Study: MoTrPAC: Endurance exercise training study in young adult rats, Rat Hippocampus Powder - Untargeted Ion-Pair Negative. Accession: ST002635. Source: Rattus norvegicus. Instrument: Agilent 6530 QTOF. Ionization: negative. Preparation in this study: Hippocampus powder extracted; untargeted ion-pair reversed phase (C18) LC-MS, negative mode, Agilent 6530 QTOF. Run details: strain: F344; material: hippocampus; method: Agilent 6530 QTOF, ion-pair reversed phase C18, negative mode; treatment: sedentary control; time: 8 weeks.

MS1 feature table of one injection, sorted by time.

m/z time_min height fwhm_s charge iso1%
1124.022 14.64 1.5e3 21 - -
1078.015 14.64 1.4e3 23 - -
824.556 14.64 1.4e3 7 - -
491.311 14.64 1.4e3 8 - -
837.512 14.64 1.4e3 4 - -
727.577 14.64 1.4e3 13 - -
804.444 14.64 1.3e3 7 - -
1072.012 14.64 1.3e3 9 - -
1004.010 14.64 1.1e3 14 - -
787.596 14.64 1.0e3 11 - -
844.941 14.64 1.0e3 5 - -
588.310 14.64 9.7e2 10 - -
754.516 14.64 9.6e2 6 - -
227.198 14.65 3.8e3 7 - -
557.420 14.65 3.3e3 6 - -
646.316 14.65 2.5e3 10 1 50
363.178 14.65 1.7e3 6 - -
822.598 14.65 1.7e3 10 1 80
505.337 14.65 1.5e3 9 - -
512.308 14.65 1.4e3 14 - -
1134.033 14.65 1.3e3 14 - -
793.480 14.65 1.1e3 6 - -
652.074 14.65 1.1e3 5 - -
882.595 14.65 1.0e3 12 - -
623.342 14.67 4.5e3 7 - -
651.079 14.67 4.5e3 11 - -
736.057 14.67 3.8e3 10 - -
353.200 14.67 3.3e3 7 - -
646.328 14.67 3.3e3 12 - -
932.466 14.67 2.6e3 9 1 33
906.013 14.67 2.4e3 11 - -
685.430 14.67 2.3e3 7 - -
489.364 14.67 2.2e3 15 - -
821.033 14.67 2.2e3 10 - -
475.174 14.67 1.9e3 10 - -
882.614 14.67 1.6e3 18 - -
985.231 14.67 1.3e3 6 - -
966.003 14.67 1.3e3 23 - -
1178.036 14.67 1.3e3 15 - -
1052.018 14.67 1.2e3 13 - -
565.333 14.67 1.1e3 5 - -
542.314 14.67 1.1e3 8 - -
578.377 14.67 1.1e3 12 - -
1016.033 14.67 1.1e3 12 - -
1144.043 14.67 1.0e3 7 - -
1184.035 14.67 1.0e3 14 - -
560.154 14.67 1.0e3 7 - -
1070.214 14.67 1.0e3 7 - -
1060.010 14.67 9.6e2 14 - -
587.332 14.67 9.5e2 7 - -
645.315 14.69 3.4e3 8 - -
736.045 14.69 3.1e3 7 - -
906.000 14.69 2.6e3 7 - -
478.144 14.69 2.5e3 7 - -
1040.036 14.69 2.1e3 18 - -
1123.397 14.69 1.8e3 8 - -
749.466 14.69 1.8e3 7 - -
281.172 14.69 1.8e3 4 - -
815.269 14.69 1.7e3 7 - -
667.613 14.69 1.6e3 7 - -
567.095 14.69 1.3e3 7 - -
493.327 14.69 1.2e3 4 - -
546.276 14.69 1.2e3 16 - -
132.922 14.69 1.2e3 13 - -
602.323 14.69 1.0e3 7 - -
503.337 14.69 1.0e3 6 - -
481.256 14.70 3.6e3 12 1 27
397.225 14.70 2.4e3 5 - -
725.283 14.70 1.8e3 6 - -
597.301 14.70 1.1e3 4 - -
931.465 14.72 3.4e3 10 - -
130.944 14.72 2.5e3 18 - -
1038.425 14.72 2.3e3 8 - -
728.267 14.72 2.3e3 10 - -
616.250 14.72 2.1e3 11 - -
1129.151 14.72 2.0e3 11 1 52
558.430 14.72 1.4e3 13 - -
1176.026 14.72 1.3e3 13 - -
823.615 14.72 1.2e3 18 - -
786.268 14.74 4.5e3 11 1 29
959.197 14.74 4.3e3 10 1 43
1188.560 14.74 3.4e3 8 1 84
730.618 14.74 3.3e3 18 - -
1044.173 14.74 3.0e3 10 1 50
783.292 14.74 3.0e3 11 1 40
554.300 14.74 2.0e3 18 - -
485.280 14.74 1.5e3 6 - -
1096.036 14.74 1.1e3 5 - -
1128.035 14.74 1.1e3 15 - -
507.271 14.75 4.3e3 5 - -
496.313 14.75 4.0e3 9 1 41
494.331 14.75 2.9e3 12 - -
1179.707 14.75 2.2e3 6 1 66
960.189 14.75 1.8e3 9 - -
475.334 14.75 1.5e3 10 - -
871.244 14.75 1.4e3 7 - -
868.272 14.75 1.0e3 11 - -
760.203 14.77 4.7e3 6 1 34
590.250 14.77 3.9e3 9 1 57
640.249 14.77 3.7e3 11 - -
